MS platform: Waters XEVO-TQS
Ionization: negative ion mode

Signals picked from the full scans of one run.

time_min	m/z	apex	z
11.66	196.476	2.1e6	-
11.66	284.502	2.0e6	-
11.66	198.845	1.9e6	-
11.70	325.409	3.0e6	-
11.70	424.888	2.7e6	-
11.70	498.375	2.6e6	-
11.70	176.886	2.1e6	-
11.70	338.789	2.0e6	-
11.70	498.439	1.8e6	-
11.70	116.640	1.7e6	-
11.74	76.561	6.8e6	-
11.74	156.911	4.4e6	-
11.74	264.977	3.4e6	-
11.74	256.590	2.0e6	-
11.74	241.994	1.9e6	-
11.74	339.109	1.9e6	-
11.74	220.932	1.7e6	-
11.74	399.155	1.6e6	-
11.74	242.058	1.5e6	-
11.74	280.789	1.3e6	-
11.79	172.724	6.7e6	-
11.79	156.975	5.1e6	-
11.79	264.785	4.6e6	-
11.79	324.897	3.5e6	-
11.79	632.220	2.3e6	-
11.79	185.144	1.5e6	-
11.83	95.000	1.2e7	-
11.83	119.201	5.2e6	-
11.83	325.025	4.2e6	-
11.83	196.796	4.0e6	-
11.83	310.877	4.0e6	-
11.83	264.849	4.0e6	-
11.83	292.889	3.0e6	-
11.83	220.996	2.8e6	-
11.83	283.862	2.5e6	-
11.83	695.268	2.5e6	-
11.83	451.710	2.3e6	-
11.83	383.151	1.7e6	-
11.88	154.798	7.1e6	-
11.88	76.497	6.6e6	-
11.88	135.719	4.7e6	-
11.88	283.734	3.1e6	-
11.88	339.429	2.2e6	-
11.88	292.825	2.2e6	-
11.88	293.017	2.2e6	-
11.88	198.717	2.1e6	-
11.88	198.653	1.9e6	-
11.88	62.347	1.6e6	-
11.88	397.106	1.5e6	-
11.92	311.070	4.2e6	-
11.92	196.604	3.5e6	-
11.92	135.591	3.3e6	-
11.92	197.244	3.3e6	-
11.92	311.390	3.2e6	-
11.92	324.641	3.1e6	-
11.92	339.365	2.6e6	-
11.92	325.473	2.4e6	-
11.92	253.005	2.3e6	-
11.92	204.671	2.2e6	-
11.92	452.030	2.2e6	-
11.92	632.604	2.0e6	-
11.96	94.872	1.2e7	-
11.96	77.201	6.1e6	-
11.96	118.945	5.9e6	-
11.96	325.345	3.9e6	-
11.96	119.329	3.2e6	-
11.96	421.304	2.9e6	-
11.96	293.081	2.7e6	-
11.96	632.348	2.5e6	-
11.96	292.953	2.2e6	-
11.96	256.783	2.1e6	-
11.96	338.597	1.9e6	-
11.96	196.412	1.7e6	-
12.01	95.064	1.2e7	-
12.01	94.616	1.0e7	-
12.01	94.488	8.2e6	-
12.01	118.561	5.2e6	-
12.01	264.913	4.2e6	-
12.01	118.625	4.1e6	-
12.01	265.297	4.0e6	-
12.01	265.041	3.8e6	-
12.01	265.361	3.2e6	-
12.01	297.050	2.8e6	-
12.01	292.633	2.4e6	-
12.01	151.405	2.4e6	-
12.01	204.927	2.3e6	-
12.01	396.850	2.1e6	-
12.01	173.364	1.8e6	-
12.01	179.575	1.7e6	-
12.01	221.124	1.7e6	-
12.05	154.990	4.5e6	-
12.05	157.167	4.3e6	-
12.05	325.089	3.8e6	-
12.05	284.054	3.4e6	-
12.05	452.222	3.1e6	-
12.05	324.705	2.9e6	-
12.05	293.145	2.8e6	-
12.05	498.567	2.8e6	-
12.05	268.946	2.7e6	-
12.05	179.895	2.7e6	-
12.05	176.694	2.2e6	-
12.05	398.963	1.9e6	-
12.05	352.680	1.8e6	-
12.05	150.445	1.7e6	-
12.10	76.753	8.5e6	-
12.10	172.788	7.9e6	-
12.10	76.881	7.0e6	-
12.10	77.073	6.9e6	-
12.10	77.137	6.8e6	-
12.10	94.424	5.8e6	-
12.10	156.847	4.5e6	-
12.10	420.919	4.4e6	-
12.10	76.433	3.9e6	-
12.10	77.265	3.8e6	-
12.10	311.005	3.7e6	-
12.10	324.769	3.5e6	-
12.10	310.749	3.2e6	-
12.10	198.909	2.4e6	-
12.10	170.996	1.8e6	-
12.10	266.897	1.8e6	-
12.10	180.343	1.7e6	-
12.14	76.625	7.1e6	-
12.14	325.281	4.2e6	-
12.14	325.217	4.0e6	-
12.14	296.986	3.2e6	-
12.14	196.540	3.2e6	-
12.14	283.926	2.7e6	-
12.14	253.197	2.5e6	-
12.14	156.463	2.3e6	-
12.14	498.375	2.3e6	-
12.14	281.173	1.8e6	-
12.18	154.542	4.8e6	-
12.18	324.961	4.1e6	-
12.18	154.414	3.9e6	-
12.18	421.176	3.0e6	-
12.18	253.069	2.4e6	-
12.18	232.775	2.4e6	-
12.23	172.852	9.8e6	-
12.23	118.881	6.3e6	-
12.23	135.655	3.3e6	-
12.23	177.078	3.1e6	-
12.23	421.111	3.0e6	-
12.23	117.089	2.4e6	-
12.23	227.078	2.3e6	-
12.23	452.542	2.1e6	-
12.27	94.936	1.2e7	-
12.27	95.256	7.4e6	-
12.27	172.404	5.8e6	-
12.27	172.532	5.1e6	-
12.27	311.262	3.6e6	-
12.27	136.168	2.9e6	-
12.27	310.685	2.9e6	-
12.27	135.527	2.7e6	-
12.27	420.663	2.5e6	-
12.27	88.982	2.2e6	-
12.32	118.817	6.1e6	-
12.32	173.236	4.5e6	-
12.32	95.320	3.9e6	-
12.32	197.116	3.8e6	-
12.32	176.886	3.2e6	-
12.32	198.845	2.8e6	-
12.32	147.115	2.7e6	-
12.32	338.853	2.6e6	-
12.32	253.133	1.7e6	-
12.36	173.108	7.8e6	-
12.36	119.265	4.9e6	-
12.36	157.039	4.5e6	-
12.36	154.478	4.1e6	-
12.36	324.833	3.8e6	-
12.36	180.151	3.1e6	-
12.36	339.237	3.0e6	-
12.36	176.950	2.8e6	-
12.36	174.773	2.4e6	-
12.36	280.853	2.1e6	-
12.36	632.348	2.0e6	-
12.36	176.630	1.9e6	-
12.36	424.760	1.7e6	-
12.40	172.916	8.7e6	-
12.40	76.689	7.3e6	-
12.40	196.988	4.6e6	-
12.40	265.105	4.5e6	-
12.40	156.655	4.5e6	-
12.40	135.975	4.2e6	-
12.40	241.098	2.1e6	-
12.40	499.207	1.9e6	-
12.40	311.454	1.8e6	-
12.40	201.086	1.8e6	-
12.45	94.680	1.2e7	-
12.45	172.980	7.5e6	-
12.45	77.009	7.0e6	-
12.45	118.689	5.9e6	-
12.45	154.926	5.6e6	-
12.45	118.753	5.2e6	-
12.45	154.670	5.2e6	-
12.45	420.983	3.3e6	-
12.45	498.631	2.4e6	-
12.45	352.872	2.1e6	-
12.45	240.970	2.1e6	-
12.45	175.093	2.0e6	-
12.49	173.044	8.1e6	-
12.49	173.172	6.4e6	-
12.49	119.137	5.9e6	-
12.49	196.924	5.6e6	-
12.49	119.073	5.5e6	-
12.49	118.497	4.2e6	-
12.49	256.590	3.5e6	-
12.49	311.326	3.5e6	-
12.49	311.198	3.1e6	-
12.49	292.761	2.9e6	-
12.49	310.621	2.5e6	-
12.49	204.671	2.4e6	-
12.49	155.310	1.7e6	-
12.49	232.455	1.6e6	-
12.49	147.179	1.6e6	-
12.54	310.813	3.1e6	-
12.54	421.240	3.0e6	-
12.54	197.308	2.9e6	-
12.54	220.804	2.8e6	-
12.54	179.703	2.7e6	-
12.54	325.409	2.7e6	-
12.54	424.952	2.5e6	-
12.54	204.927	2.2e6	-
12.54	232.711	2.0e6	-
12.54	204.991	1.9e6	-
12.54	222.788	1.8e6	-
12.54	266.961	1.8e6	-
12.54	265.425	1.7e6	-
12.58	76.945	6.6e6	-
12.58	155.054	4.7e6	-
12.58	154.606	4.7e6	-
12.58	180.279	3.4e6	-
12.58	220.932	3.1e6	-
12.58	264.593	3.1e6	-
12.58	241.034	3.0e6	-
12.58	179.639	2.4e6	-
12.58	425.208	2.2e6	-
12.58	280.981	2.1e6	-
12.58	499.079	1.6e6	-
12.62	172.596	6.8e6	-
12.62	154.734	6.5e6	-
12.62	157.103	4.0e6	-
12.62	310.941	3.8e6	-
12.62	420.855	3.8e6	-
12.62	116.769	3.4e6	-
12.62	156.591	3.2e6	-
12.62	198.973	3.0e6	-
12.62	175.157	2.9e6	-
12.62	420.791	2.7e6	-
12.62	198.717	2.7e6	-
12.62	365.035	1.9e6	-
12.62	177.142	1.8e6	-
12.67	196.860	5.9e6	-
12.67	196.732	4.0e6	-
12.67	281.109	3.0e6	-
12.67	176.694	2.7e6	-
12.67	199.101	2.6e6	-
12.67	296.794	2.3e6	-
12.67	451.646	2.2e6	-
12.67	147.051	1.8e6	-
12.71	197.180	4.0e6	-
12.71	221.060	3.9e6	-
12.71	199.037	3.4e6	-
12.71	116.704	3.0e6	-
12.71	173.300	2.8e6	-
12.71	136.168	2.5e6	-
12.71	292.889	2.5e6	-
12.71	205.119	2.1e6	-
12.75	339.045	4.1e6	-
12.75	498.375	3.9e6	-
12.75	278.869	3.5e6	-
12.75	155.246	3.3e6	-
12.75	220.740	3.3e6	-
12.75	176.758	2.7e6	-
12.75	338.789	2.5e6	-
12.75	420.599	2.4e6	-
12.75	311.390	2.3e6	-
12.75	398.963	2.0e6	-
12.75	253.261	1.9e6	-
12.75	297.114	1.6e6	-
12.80	155.182	4.4e6	-
12.80	499.015	3.2e6	-
12.80	284.438	2.8e6	-
12.80	222.852	2.8e6	-
12.80	174.709	2.5e6	-
12.80	200.637	2.5e6	-
12.80	116.576	2.4e6	-
12.80	269.010	2.2e6	-
12.80	297.178	2.1e6	-
12.84	172.340	2.6e6	-
12.84	256.847	2.5e6	-
12.84	281.301	2.5e6	-
12.84	284.502	2.4e6	-
12.84	498.439	2.0e6	-
12.84	283.862	1.9e6	-
12.84	256.718	1.9e6	-
12.89	256.206	3.9e6	-
12.89	451.518	3.2e6	-
12.89	498.503	2.9e6	-
12.89	177.014	2.5e6	-
12.89	254.478	2.2e6	-
12.89	136.232	2.0e6	-
12.89	264.593	1.9e6	-
12.89	262.992	1.8e6	-
12.89	257.039	1.8e6	-
12.89	240.970	1.6e6	-
12.89	151.405	1.6e6	-
12.93	232.839	3.8e6	-
12.93	284.182	3.6e6	-
12.93	232.775	3.0e6	-
12.93	498.823	2.6e6	-
12.97	284.054	3.5e6	-
12.97	176.950	2.5e6	-
12.97	421.240	1.9e6	-
13.02	282.582	3.3e6	-
13.02	146.923	3.2e6	-
13.02	284.310	2.9e6	-
13.02	399.219	2.1e6	-
13.06	281.045	3.3e6	-
13.06	254.542	3.1e6	-
13.06	449.597	3.0e6	-
13.06	479.555	2.3e6	-
13.06	280.917	2.0e6	-
13.06	278.677	1.9e6	-
13.11	252.941	3.6e6	-
13.11	283.990	3.2e6	-
13.11	157.231	3.2e6	-
13.11	338.725	3.0e6	-
13.11	220.868	3.0e6	-
13.11	325.409	2.2e6	-
13.11	204.799	2.1e6	-
13.11	179.639	2.0e6	-
13.11	241.226	1.7e6	-
13.15	284.246	3.2e6	-
13.15	293.017	2.8e6	-
13.15	154.414	2.8e6	-
13.15	324.705	2.5e6	-
13.15	339.365	2.4e6	-
13.15	352.936	2.3e6	-
13.15	293.081	2.2e6	-
13.15	284.566	2.1e6	-
13.15	296.922	1.9e6	-
13.19	283.670	4.8e6	-
13.19	498.951	2.9e6	-
13.19	265.361	2.9e6	-
13.19	256.911	2.6e6	-
13.19	192.955	2.4e6	-
13.24	452.158	2.5e6	-
13.24	420.727	2.4e6	-
13.24	179.575	2.3e6	-
13.24	399.091	2.2e6	-
13.24	252.749	1.9e6	-
13.24	632.412	1.6e6	-
13.28	292.953	2.8e6	-
13.28	278.805	2.4e6	-
13.28	253.069	2.2e6	-
13.28	135.527	2.2e6	-
13.28	576.404	2.0e6	-
13.28	352.808	1.8e6	-
13.28	146.731	1.8e6	-
13.33	221.188	2.1e6	-
13.33	281.173	2.1e6	-
13.33	176.694	2.0e6	-
13.37	284.118	3.9e6	-
13.37	477.635	3.4e6	-
13.37	398.835	3.3e6	-
13.37	257.103	2.8e6	-
13.37	338.789	2.4e6	-
13.37	310.621	2.2e6	-
13.37	253.133	2.0e6	-
13.37	353.000	1.9e6	-
13.41	176.630	2.6e6	-
13.41	338.661	2.6e6	-
13.41	338.725	2.3e6	-
13.41	175.285	2.1e6	-
13.41	232.711	1.8e6	-
13.41	246.988	1.7e6	-
13.41	336.868	1.6e6	-
13.46	283.862	3.0e6	-
13.46	398.899	2.8e6	-
13.46	236.873	2.3e6	-
13.50	176.758	2.7e6	-
13.50	421.240	2.6e6	-
13.50	220.804	2.4e6	-
13.50	232.967	2.3e6	-
13.50	632.348	2.3e6	-
13.50	256.590	2.3e6	-
13.50	227.270	2.0e6	-
13.50	293.017	1.9e6	-
13.50	256.655	1.9e6	-
13.55	421.047	3.2e6	-
13.55	117.153	3.0e6	-
13.55	576.532	1.9e6	-
13.55	499.015	1.8e6	-
13.55	232.903	1.8e6	-
13.55	241.162	1.8e6	-
13.59	280.917	1.5e6	-
13.63	236.809	2.4e6	-
13.63	232.775	2.0e6	-
13.63	240.970	2.0e6	-
13.68	136.040	3.2e6	-
